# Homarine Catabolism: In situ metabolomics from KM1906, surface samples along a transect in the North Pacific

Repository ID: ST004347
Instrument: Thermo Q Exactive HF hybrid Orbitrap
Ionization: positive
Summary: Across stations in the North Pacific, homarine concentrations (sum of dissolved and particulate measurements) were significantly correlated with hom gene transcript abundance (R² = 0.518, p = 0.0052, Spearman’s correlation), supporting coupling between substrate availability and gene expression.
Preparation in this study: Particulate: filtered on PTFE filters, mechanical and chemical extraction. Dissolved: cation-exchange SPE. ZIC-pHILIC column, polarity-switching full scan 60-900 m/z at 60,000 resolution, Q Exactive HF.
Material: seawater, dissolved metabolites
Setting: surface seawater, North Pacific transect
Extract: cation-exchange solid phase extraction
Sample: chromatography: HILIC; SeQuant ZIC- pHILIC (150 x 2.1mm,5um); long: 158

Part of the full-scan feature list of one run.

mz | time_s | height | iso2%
83.061 | 351 | 3.3e6 | -
64.017 | 351 | 1.1e5 | -
207.124 | 355 | 2.9e5 | -
118.123 | 356 | 1.2e5 | -
61.040 | 357 | 6.8e5 | -
112.062 | 360 | 9.2e4 | -
72.081 | 361 | 5.1e5 | -
131.118 | 361 | 2.0e5 | -
86.061 | 361 | 1.1e5 | -
128.131 | 362 | 9.5e4 | -
81.045 | 366 | 9.6e4 | -
75.100 | 367 | 1.8e5 | -
128.131 | 370 | 8.7e4 | -
174.137 | 371 | 1.7e5 | -
125.071 | 380 | 2.4e5 | -
124.087 | 381 | 6.9e5 | -
248.170 | 381 | 1.5e5 | -
130.159 | 382 | 2.2e5 | -
247.167 | 384 | 1.2e6 | -
99.056 | 398 | 1.2e5 | -
128.954 | 399 | 3.8e5 | -
131.118 | 399 | 1.8e5 | -
70.066 | 400 | 3.9e5 | -
112.062 | 400 | 1.4e5 | -
100.076 | 402 | 2.0e5 | -
225.207 | 406 | 1.2e5 | -
245.981 | 417 | 1.5e5 | -
76.076 | 419 | 1.6e6 | -
287.007 | 421 | 1.5e5 | -
131.118 | 424 | 1.7e5 | -
117.049 | 425 | 3.8e6 | -
128.954 | 425 | 3.5e5 | -
97.084 | 425 | 1.2e5 | -
116.052 | 425 | 9.1e4 | -
139.030 | 426 | 1.3e5 | -
139.018 | 427 | 8.8e4 | -
338.342 | 429 | 5.2e5 | -
106.087 | 429 | 1.2e5 | -
96.081 | 435 | 3.4e5 | -
172.116 | 436 | 8.9e4 | -
277.199 | 437 | 1.3e5 | -
180.008 | 441 | 7.4e5 | -
115.123 | 441 | 3.2e5 | -
181.011 | 442 | 4.5e7 | -
119.992 | 443 | 1.2e5 | -
272.970 | 444 | 1.5e5 | -
112.062 | 444 | 1.6e5 | -
100.076 | 445 | 2.3e5 | -
89.108 | 445 | 2.1e5 | -
70.066 | 446 | 3.6e5 | -
95.061 | 446 | 1.3e5 | -
97.077 | 446 | 8.9e4 | -
111.092 | 448 | 5.3e5 | -
130.159 | 448 | 2.5e5 | -
194.085 | 449 | 2.6e5 | -
123.097 | 451 | 2.6e5 | -
100.113 | 451 | 1.5e5 | -
118.086 | 452 | 1.9e7 | -
124.100 | 452 | 9.1e6 | -
171.113 | 452 | 8.5e5 | -
141.114 | 452 | 1.3e5 | -
75.100 | 453 | 2.3e5 | -
123.103 | 453 | 8.1e4 | -
115.123 | 455 | 2.9e5 | -
97.084 | 455 | 1.2e5 | -
127.073 | 455 | 9.4e4 | -
133.099 | 456 | 3.3e5 | -
87.094 | 456 | 1.2e5 | -
96.081 | 457 | 2.7e5 | -
218.970 | 458 | 1.1e5 | -
125.071 | 465 | 1.9e5 | -
139.143 | 473 | 1.5e5 | -
140.034 | 474 | 1.2e5 | -
70.066 | 480 | 2.4e5 | -
167.057 | 480 | 1.8e5 | -
208.116 | 480 | 1.6e5 | -
191.090 | 480 | 1.4e5 | -
138.055 | 482 | 1.2e5 | -
89.108 | 483 | 1.6e5 | -
89.108 | 488 | 1.6e5 | -
96.081 | 494 | 2.2e5 | -
102.128 | 494 | 1.5e5 | -
75.100 | 501 | 2.1e5 | -
100.076 | 502 | 1.9e5 | -
112.062 | 502 | 1.2e5 | -
96.081 | 504 | 2.0e5 | -
155.054 | 508 | 2.9e6 | -
126.895 | 508 | 1.5e5 | -
177.036 | 509 | 5.8e5 | -
190.107 | 509 | 4.9e5 | -
124.898 | 509 | 1.7e5 | -
185.067 | 509 | 1.5e5 | -
200.112 | 509 | 1.4e5 | -
141.114 | 509 | 8.1e4 | -
122.081 | 510 | 2.0e6 | -
96.081 | 510 | 2.1e5 | -
100.076 | 512 | 1.8e5 | -
121.032 | 516 | 3.0e5 | -
126.137 | 525 | 7.1e5 | -
80.132 | 525 | 2.2e5 | -
224.128 | 535 | 9.3e4 | -
106.087 | 536 | 2.2e5 | -
167.057 | 536 | 1.1e5 | -
127.050 | 537 | 1.2e5 | -
180.984 | 538 | 1.5e5 | -
106.087 | 539 | 1.9e5 | -
213.060 | 539 | 9.7e4 | -
154.050 | 541 | 8.0e4 | -
100.076 | 543 | 2.2e5 | -
112.062 | 543 | 2.0e5 | -
80.050 | 543 | 8.2e4 | -
75.100 | 544 | 2.1e5 | -
86.061 | 545 | 2.3e5 | -
62.982 | 545 | 2.1e5 | -
183.965 | 545 | 9.2e4 | -
138.974 | 546 | 4.1e5 | -
128.954 | 547 | 6.9e5 | -
234.077 | 547 | 6.4e5 | -
113.035 | 547 | 3.9e5 | -
278.903 | 547 | 1.3e5 | -
141.114 | 548 | 8.1e4 | -
194.118 | 549 | 4.2e5 | -
97.992 | 549 | 1.3e5 | -
116.071 | 550 | 4.7e5 | -
95.025 | 550 | 3.4e5 | -
106.087 | 550 | 1.3e5 | -
120.102 | 551 | 1.3e5 | -
123.115 | 551 | 3.8e6 | -
122.109 | 551 | 8.5e5 | -
77.110 | 551 | 2.2e5 | -
121.102 | 551 | 2.0e5 | -
87.092 | 554 | 1.5e5 | -
82.946 | 556 | 1.7e5 | -
292.036 | 557 | 1.1e5 | -
339.345 | 561 | 1.3e5 | -
212.095 | 562 | 4.0e6 | -
115.123 | 562 | 1.7e5 | -
713.068 | 564 | 9.0e4 | -
80.948 | 571 | 4.8e5 | -
75.100 | 571 | 1.7e5 | -
89.035 | 571 | 1.0e5 | -
141.030 | 572 | 8.4e4 | -
138.907 | 572 | 7.9e4 | -
82.946 | 573 | 1.8e5 | -
89.035 | 577 | 1.3e5 | -
140.959 | 579 | 9.9e4 | -
104.071 | 581 | 2.9e6 | -
144.982 | 587 | 2.1e5 | -
130.159 | 588 | 1.6e5 | -
137.043 | 588 | 9.6e4 | -
75.100 | 589 | 2.0e5 | -
98.072 | 589 | 1.5e5 | -
135.048 | 591 | 2.0e6 | -
115.123 | 591 | 1.7e5 | -
97.992 | 593 | 1.8e5 | -
169.072 | 595 | 5.8e5 | -
191.054 | 595 | 2.2e5 | -
146.980 | 595 | 9.5e4 | -
97.992 | 600 | 1.9e5 | -
115.123 | 603 | 1.7e5 | -
275.992 | 612 | 3.3e5 | 5
86.061 | 612 | 2.1e5 | -
112.062 | 613 | 2.3e5 | -
72.081 | 614 | 3.1e5 | -
75.100 | 614 | 1.9e5 | -
204.054 | 618 | 1.3e5 | -
100.076 | 619 | 2.0e5 | -
62.982 | 620 | 2.6e5 | -
309.041 | 625 | 1.5e5 | -
97.992 | 627 | 2.1e5 | -
60.065 | 629 | 1.3e5 | -
111.092 | 631 | 2.3e5 | -
61.040 | 632 | 2.0e5 | -
294.952 | 634 | 9.8e4 | -
86.061 | 636 | 1.8e5 | -
218.936 | 636 | 1.3e5 | -
97.992 | 642 | 2.5e5 | -
111.092 | 649 | 2.1e5 | -
123.041 | 650 | 1.8e5 | -
75.100 | 650 | 1.6e5 | -
367.094 | 652 | 1.4e5 | -
152.029 | 653 | 2.9e5 | -
112.062 | 653 | 9.2e4 | -
130.047 | 656 | 6.7e5 | 5
174.011 | 656 | 3.6e5 | -
157.074 | 657 | 6.3e5 | -
111.069 | 658 | 1.9e5 | -
93.074 | 659 | 1.9e6 | -
137.038 | 662 | 1.3e5 | -
132.077 | 663 | 1.5e5 | -
115.123 | 664 | 1.5e5 | -
75.100 | 665 | 1.8e5 | -
61.040 | 665 | 2.0e5 | -
87.092 | 666 | 9.1e4 | -
75.100 | 669 | 1.7e5 | -
87.092 | 673 | 1.1e5 | -
100.113 | 675 | 1.6e5 | -
180.045 | 685 | 9.3e4 | -
100.113 | 686 | 2.1e5 | -
61.040 | 690 | 2.1e5 | -
62.061 | 691 | 8.5e5 | -
64.017 | 692 | 3.5e5 | -
397.020 | 693 | 3.6e5 | -
419.001 | 693 | 9.6e4 | -
72.081 | 694 | 3.2e5 | -
100.113 | 694 | 2.4e5 | -
75.100 | 694 | 2.0e5 | -
353.056 | 695 | 3.0e6 | 2
375.038 | 695 | 9.6e5 | 2
431.033 | 695 | 3.5e5 | -
100.076 | 695 | 2.1e5 | -
112.062 | 695 | 2.0e5 | -
139.123 | 695 | 1.6e5 | -
141.047 | 695 | 1.3e5 | -
453.015 | 696 | 3.1e5 | -
111.092 | 696 | 2.1e5 | -
474.998 | 696 | 1.4e5 | -
352.059 | 696 | 9.0e4 | -
97.992 | 697 | 3.0e5 | -
103.062 | 697 | 1.9e5 | -
90.056 | 699 | 7.9e4 | -
100.076 | 702 | 1.9e5 | -
72.081 | 704 | 2.4e5 | -
278.903 | 707 | 2.2e5 | -
365.106 | 707 | 1.2e5 | -
72.081 | 710 | 2.3e5 | -
97.992 | 711 | 2.7e5 | -
76.040 | 711 | 1.1e5 | -
356.881 | 712 | 1.1e5 | -
144.928 | 713 | 1.1e5 | -
72.081 | 717 | 2.2e5 | -
75.056 | 717 | 1.8e5 | -
62.982 | 724 | 3.5e5 | -
97.992 | 725 | 3.0e5 | -
86.061 | 725 | 9.5e4 | -
139.123 | 728 | 1.4e5 | -
202.922 | 728 | 1.2e5 | -
300.885 | 729 | 9.0e4 | -
96.958 | 729 | 7.9e4 | -
123.041 | 730 | 2.1e5 | -
234.918 | 735 | 1.1e5 | -
168.946 | 736 | 9.8e4 | -
61.040 | 737 | 2.2e5 | -
112.062 | 742 | 2.2e5 | -
72.081 | 743 | 2.8e5 | -
100.076 | 743 | 2.0e5 | -
75.100 | 743 | 1.9e5 | -
211.042 | 744 | 9.2e4 | -
98.072 | 745 | 2.0e5 | -
111.092 | 745 | 1.9e5 | -
61.040 | 746 | 2.2e5 | -
92.037 | 747 | 3.9e5 | -
483.111 | 747 | 1.1e5 | -
377.146 | 748 | 3.9e6 | -
372.191 | 748 | 1.7e6 | -
399.128 | 748 | 2.9e5 | -
461.128 | 748 | 1.9e5 | -
119.069 | 748 | 1.9e5 | -
731.303 | 748 | 1.4e5 | -
434.138 | 748 | 9.2e4 | -
379.150 | 748 | 9.0e4 | -
376.143 | 751 | 5.4e5 | -
371.187 | 751 | 2.3e5 | -
521.180 | 752 | 1.6e5 | -
393.120 | 752 | 1.3e5 | -
167.023 | 754 | 3.7e5 | -
189.005 | 756 | 2.6e5 | -
64.017 | 761 | 2.8e5 | -
173.031 | 762 | 4.3e5 | 4
216.995 | 762 | 3.7e5 | -
195.013 | 763 | 1.4e5 | -
115.123 | 763 | 1.3e5 | -
127.025 | 763 | 1.2e5 | -
238.976 | 763 | 1.2e5 | -
97.992 | 764 | 2.8e5 | -
139.123 | 768 | 1.4e5 | -
218.936 | 768 | 1.2e5 | -
75.101 | 770 | 1.4e5 | -
202.922 | 771 | 1.2e5 | -
144.928 | 774 | 1.2e5 | -
128.954 | 776 | 1.5e6 | -
278.903 | 776 | 1.7e5 | -
168.946 | 777 | 1.2e5 | -
162.929 | 777 | 1.2e5 | -
234.918 | 779 | 9.9e4 | -
111.092 | 780 | 1.9e5 | -
75.100 | 780 | 1.7e5 | -
111.092 | 784 | 1.9e5 | -
75.100 | 787 | 1.6e5 | -
75.056 | 789 | 2.1e5 | -
100.076 | 790 | 1.8e5 | -
61.040 | 791 | 2.5e5 | -
62.982 | 792 | 3.6e5 | -
124.087 | 796 | 2.8e5 | -
61.040 | 800 | 2.3e5 | -
119.069 | 800 | 1.7e5 | -
98.072 | 803 | 1.8e5 | -
97.992 | 805 | 2.8e5 | -
111.092 | 806 | 1.9e5 | -
95.050 | 813 | 1.4e5 | -
112.062 | 814 | 2.0e5 | -
75.056 | 815 | 2.0e5 | -
139.123 | 816 | 1.5e5 | -
111.092 | 817 | 2.1e5 | -
95.050 | 817 | 1.5e5 | -
61.040 | 818 | 2.3e5 | -
119.069 | 818 | 2.0e5 | -
115.123 | 822 | 1.2e5 | -
400.888 | 823 | 1.9e5 | -
75.100 | 825 | 1.7e5 | -
61.040 | 826 | 2.8e5 | -
124.087 | 827 | 3.0e5 | -
396.916 | 828 | 1.2e5 | -
123.041 | 829 | 2.1e5 | -
111.092 | 830 | 1.9e5 | -
246.965 | 837 | 3.4e5 | -
287.991 | 838 | 2.3e5 | -
268.947 | 839 | 9.9e4 | -
61.040 | 841 | 2.2e5 | -
119.069 | 844 | 1.7e5 | -
97.992 | 845 | 2.6e5 | -
61.040 | 845 | 2.4e5 | -
111.092 | 846 | 1.8e5 | -
64.017 | 847 | 2.5e5 | -
75.100 | 847 | 1.6e5 | -
119.069 | 847 | 1.5e5 | -
61.040 | 851 | 2.7e5 | -
61.040 | 854 | 2.6e5 | -
75.100 | 855 | 1.5e5 | -
72.081 | 857 | 2.9e5 | -
112.062 | 857 | 2.2e5 | -
119.069 | 857 | 1.8e5 | -
96.081 | 857 | 9.6e4 | -
164.921 | 858 | 4.7e5 | -
98.072 | 858 | 2.2e5 | -
111.092 | 858 | 1.9e5 | -
115.123 | 858 | 1.3e5 | -
183.965 | 859 | 1.6e5 | -
284.870 | 859 | 8.1e4 | -
262.888 | 860 | 3.9e5 | -
75.056 | 860 | 2.1e5 | -
75.100 | 860 | 1.8e5 | -
382.837 | 861 | 1.2e5 | -
220.916 | 861 | 1.1e5 | -
92.037 | 863 | 3.2e5 | -
61.040 | 863 | 2.9e5 | -
95.050 | 866 | 1.9e5 | -
119.069 | 867 | 2.1e5 | -
92.037 | 868 | 2.7e5 | -
75.056 | 868 | 2.2e5 | -
268.014 | 869 | 2.8e5 | -
111.092 | 869 | 1.8e5 | -
712.953 | 869 | 9.4e4 | -
230.995 | 869 | 8.8e4 | -
250.988 | 870 | 2.8e6 | -
133.028 | 870 | 5.6e5 | -
248.022 | 870 | 3.1e5 | -
363.016 | 870 | 1.3e5 | -
597.959 | 870 | 1.3e5 | -
367.971 | 870 | 1.2e5 | -
707.998 | 870 | 9.2e4 | 28
92.037 | 871 | 2.8e5 | -
593.004 | 871 | 1.4e5 | -
478.010 | 871 | 1.2e5 | -
482.965 | 871 | 1.2e5 | -
124.087 | 873 | 2.9e5 | -
115.123 | 873 | 1.2e5 | -
137.983 | 874 | 2.8e5 | -
95.050 | 874 | 1.9e5 | -
252.977 | 875 | 2.3e5 | -
292.014 | 876 | 8.3e4 | -
372.926 | 876 | 8.3e4 | -
75.056 | 877 | 2.4e5 | -
257.933 | 877 | 2.2e5 | -
285.964 | 877 | 8.4e4 | -
262.888 | 878 | 4.4e5 | -
382.837 | 878 | 1.1e5 | -
61.040 | 879 | 2.9e5 | -
142.939 | 880 | 7.2e5 | -
260.001 | 880 | 9.6e4 | -
240.957 | 880 | 9.1e4 | -
284.870 | 880 | 8.7e4 | -
164.921 | 881 | 5.2e5 | -
130.159 | 881 | 1.2e5 | -
272.970 | 883 | 1.2e5 | -
97.992 | 884 | 2.5e5 | -
61.040 | 887 | 2.7e5 | -
64.017 | 887 | 2.0e5 | -
234.077 | 893 | 8.0e4 | -
61.040 | 896 | 2.9e5 | -
75.056 | 897 | 2.3e5 | -
72.081 | 898 | 2.0e5 | -
115.123 | 899 | 1.1e5 | -
61.040 | 901 | 2.6e5 | -
119.069 | 904 | 1.8e5 | -
119.069 | 910 | 1.7e5 | -
61.040 | 916 | 2.7e5 | -
92.037 | 921 | 3.2e5 | -
72.081 | 926 | 2.3e5 | -
112.062 | 926 | 1.5e5 | -
